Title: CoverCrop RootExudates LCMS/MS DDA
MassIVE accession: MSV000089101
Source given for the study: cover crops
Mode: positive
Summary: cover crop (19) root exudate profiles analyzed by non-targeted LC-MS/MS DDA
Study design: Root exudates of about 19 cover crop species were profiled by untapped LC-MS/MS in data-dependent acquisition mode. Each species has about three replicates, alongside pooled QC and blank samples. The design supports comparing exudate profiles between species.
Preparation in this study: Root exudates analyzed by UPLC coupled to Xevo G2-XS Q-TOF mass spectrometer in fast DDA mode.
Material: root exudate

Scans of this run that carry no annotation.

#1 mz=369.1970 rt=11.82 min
ProductMz    Relative (%)
=========================
107.966      27.5
125.015      30.0
135.129      26.2
149.053      47.5
163.075      23.8
164.082      25.0
164.940      48.8
165.049      47.5
192.113      32.5
193.089      26.2
195.094      23.8
203.003      26.2
205.129      25.0
211.099      48.8
221.124      37.5
223.093      100.0
228.865      35.0
235.122      40.0
235.128      22.6
236.125      31.3
281.166      25.0
326.300      40.0

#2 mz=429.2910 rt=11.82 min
ProductMz    Relative (%)
=========================
91.055       89.2
95.014       67.6
136.117      48.7
143.022      62.2
151.088      64.8
223.132      54.0
240.029      54.0
247.086      51.4
259.054      73.0
273.152      78.4
295.249      73.0
345.190      78.4
371.166      48.7
388.317      48.7
389.245      100.0

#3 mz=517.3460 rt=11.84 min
ProductMz    Relative (%)
=========================
73.050       29.0
80.948       26.1
131.089      34.8
161.020      33.3
221.083      30.4
231.096      29.0
237.143      36.2
276.990      29.0
301.166      27.5
322.164      59.4
346.163      27.5
363.182      36.2
457.331      50.7
459.681      100.0

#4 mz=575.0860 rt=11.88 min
ProductMz    Relative (%)
=========================
85.100       70.3
87.045       67.6
326.934      70.3
337.237      48.6
457.053      51.4
459.364      48.6
492.979      100.0
534.407      48.6
547.594      81.1

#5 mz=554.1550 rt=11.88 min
ProductMz    Relative (%)
=========================
207.033      5.1
223.065      39.0
224.062      5.3
267.002      18.2
281.053      31.1
282.053      4.1
355.070      100.0
356.073      28.8
371.102      18.0
372.104      6.4

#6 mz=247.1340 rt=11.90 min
ProductMz    Relative (%)
=========================
83.064       10.3
84.067       5.1
124.087      100.0
125.080      6.2
125.090      4.4
148.093      7.0
148.102      4.4
155.094      5.2
191.004      17.2
207.034      45.7

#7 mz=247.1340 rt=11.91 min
ProductMz    Relative (%)
=========================
67.057       4.2
83.060       5.9
107.060      15.6
124.087      100.0
124.094      27.1
148.087      19.5
159.109      7.1
162.127      5.0
191.001      29.4
191.011      6.9
207.029      34.7
207.039      20.1
207.197      9.4
229.234      5.3

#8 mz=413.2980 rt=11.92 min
ProductMz    Relative (%)
=========================
121.967      43.9
125.093      43.9
150.089      56.1
240.882      78.1
240.954      51.2
246.878      58.5
261.085      78.1
286.905      60.9
326.182      46.3
347.153      100.0
367.297      68.3

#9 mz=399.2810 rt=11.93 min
ProductMz    Relative (%)
=========================
125.018      45.0
135.040      90.0
153.050      65.0
165.053      50.0
179.094      55.0
192.118      50.0
193.082      57.5
257.196      47.5
277.126      65.0
282.975      47.5
301.178      70.0
311.709      45.0
325.121      100.0
382.212      60.0
383.262      50.0

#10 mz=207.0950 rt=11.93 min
ProductMz    Relative (%)
=========================
77.039       4.3
83.059       21.2
84.061       4.3
84.960       13.7
96.079       4.8
97.953       6.1
97.958       13.1
98.959       13.3
104.056      4.3
107.085      7.7
117.073      8.7
121.035      6.7
122.101      7.2
124.087      30.8
124.967      15.9
124.974      8.9
125.089      5.1
126.053      6.3
138.102      6.3
148.089      100.0
149.079      5.5
165.112      19.0

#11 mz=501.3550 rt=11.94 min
ProductMz    Relative (%)
=========================
126.973      59.0
135.087      51.3
189.051      71.8
197.100      48.7
261.095      46.2
277.167      51.3
288.320      53.9
293.138      46.2
299.154      51.3
313.137      53.9
329.943      51.3
379.785      46.2
388.013      46.2
458.275      100.0
483.266      82.1
491.972      46.2
494.499      46.2

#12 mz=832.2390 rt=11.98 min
ProductMz    Relative (%)
=========================
207.040      5.3
221.078      9.6
221.096      5.3
281.046      14.1
281.062      6.0
341.021      4.8
342.020      7.3
355.071      100.0
355.353      4.5
356.071      4.5
356.083      4.5
415.036      5.0
416.067      13.6
430.102      7.6
503.120      7.6
504.089      5.3
525.210      9.3
577.138      6.0
660.889      7.3
741.249      9.1
750.961      4.5
832.246      10.3
